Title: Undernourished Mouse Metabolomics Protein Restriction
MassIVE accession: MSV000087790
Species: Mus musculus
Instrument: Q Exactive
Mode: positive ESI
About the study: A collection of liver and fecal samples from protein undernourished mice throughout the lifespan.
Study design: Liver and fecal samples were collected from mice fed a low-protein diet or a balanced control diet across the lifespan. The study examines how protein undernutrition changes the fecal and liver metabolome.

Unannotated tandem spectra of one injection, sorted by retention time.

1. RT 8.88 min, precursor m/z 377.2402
VERY STRONG (above 50% of base peak): m/z 57.0718, 156.1430
MEDIUM (4-15%): m/z 100.0787

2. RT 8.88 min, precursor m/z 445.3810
VERY STRONG (above 50% of base peak): m/z 165.0960
STRONG (15-50%): m/z 69.0720, 427.3697
MEDIUM (4-15%): m/z 55.0562, 57.0718, 71.0877, 81.0723, 83.0880, 95.0883, 97.1041, 107.0889, 109.1044, 111.1202, 137.1004, 149.1005, 163.1170, 177.0962, 191.1128, 203.1128, 205.1284
WEAK (below 4%): m/z 345.2882

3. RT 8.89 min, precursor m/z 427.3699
VERY STRONG (above 50% of base peak): m/z 165.0959
STRONG (15-50%): m/z 69.0720
MEDIUM (4-15%): m/z 55.0561, 57.0718, 67.0563, 81.0723, 83.0879, 95.0882, 97.1041, 109.1044, 137.1006, 149.1003, 163.1163, 177.0963, 191.1121, 203.1125, 205.1283, 427.3688
WEAK (below 4%): m/z 111.1200

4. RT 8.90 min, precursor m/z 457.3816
VERY STRONG (above 50% of base peak): m/z 457.3807
STRONG (15-50%): m/z 107.0886, 317.2565
MEDIUM (4-15%): m/z 57.0717, 69.0718, 71.0877, 79.0565, 81.0723, 93.0730, 95.0883, 109.1045, 121.0684, 121.1047, 135.1205, 275.2122, 289.1888, 439.3679
WEAK (below 4%): m/z 55.0561, 83.0878, 91.0572, 105.0730, 133.1055, 135.0846, 145.1049, 149.1004, 249.9451, 349.9411, 405.0791

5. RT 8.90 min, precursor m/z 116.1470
VERY STRONG (above 50% of base peak): m/z 116.1469
STRONG (15-50%): m/z 74.0986, 98.0994
MEDIUM (4-15%): m/z 70.0673, 72.0830, 81.0722
WEAK (below 4%): m/z 55.0561, 56.0513, 57.0718, 60.0464, 71.0876, 79.0565, 100.1149

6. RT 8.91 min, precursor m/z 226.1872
VERY STRONG (above 50% of base peak): m/z 67.0562, 81.0722, 93.0727, 95.0883, 107.0887, 114.9597, 116.9754, 117.9833, 161.9742, 173.1377
STRONG (15-50%): m/z 55.0561, 58.9446, 69.0720, 79.0565, 91.0569, 97.0678, 115.9674, 121.1046, 131.0894, 132.9707, 143.9629, 149.1367, 163.1530, 191.1486, 209.1595, 226.1866
MEDIUM (4-15%): m/z 83.0879, 95.0518, 105.0731, 119.0895, 133.9786, 139.9922, 140.9993, 145.1059, 147.1215, 180.1808

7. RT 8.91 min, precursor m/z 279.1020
VERY STRONG (above 50% of base peak): m/z 279.1016
STRONG (15-50%): m/z 149.0279, 201.0521, 219.0636
MEDIUM (4-15%): m/z 81.0725
WEAK (below 4%): m/z 67.0562, 84.0907, 171.0404, 173.0570

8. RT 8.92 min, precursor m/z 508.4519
VERY STRONG (above 50% of base peak): m/z 165.0959
STRONG (15-50%): m/z 69.0721, 427.3684, 445.3774
MEDIUM (4-15%): m/z 53.9496, 81.0723, 83.0881, 95.0884, 107.0884, 109.1050, 149.1007, 163.1169, 177.0962, 205.1272, 268.0173, 345.2908

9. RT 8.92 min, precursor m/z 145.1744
VERY STRONG (above 50% of base peak): m/z 121.9698
STRONG (15-50%): m/z 62.9311, 100.1151
MEDIUM (4-15%): m/z 103.9585
WEAK (below 4%): m/z 72.0828

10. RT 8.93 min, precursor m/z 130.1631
VERY STRONG (above 50% of base peak): m/z 130.1629
STRONG (15-50%): m/z 88.1147
MEDIUM (4-15%): m/z 57.0718, 74.0986, 87.0066
WEAK (below 4%): m/z 78.0010, 86.0988, 113.9672

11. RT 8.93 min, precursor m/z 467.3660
VERY STRONG (above 50% of base peak): m/z 187.0808
STRONG (15-50%): m/z 55.0561, 69.0719, 449.3543, 467.3666
MEDIUM (4-15%): m/z 57.0719, 71.0875, 73.9029, 81.0722, 83.0879, 95.0884, 97.1039, 105.0367, 109.1044, 123.1200, 131.0897, 159.0842, 171.0853, 181.1056, 183.0842, 185.1015, 197.1020, 199.0817, 209.1022, 211.1182, 213.0974, 221.1037, 223.1191, 225.0971, 225.1344, 227.1129, 235.1194, 241.1291, 294.6933, 431.3417, 436.0446

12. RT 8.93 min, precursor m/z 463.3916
VERY STRONG (above 50% of base peak): m/z 165.0959
STRONG (15-50%): m/z 55.0561, 69.0718, 177.0595, 445.3793
MEDIUM (4-15%): m/z 57.0719, 65.0908, 67.0562, 81.0721, 83.0878, 93.0727, 95.0885, 109.1044, 117.0369, 121.1047, 137.1004, 145.0328, 149.1007, 152.9560, 163.1166, 175.1172, 191.1111, 205.1288, 427.3683
WEAK (below 4%): m/z 107.1362
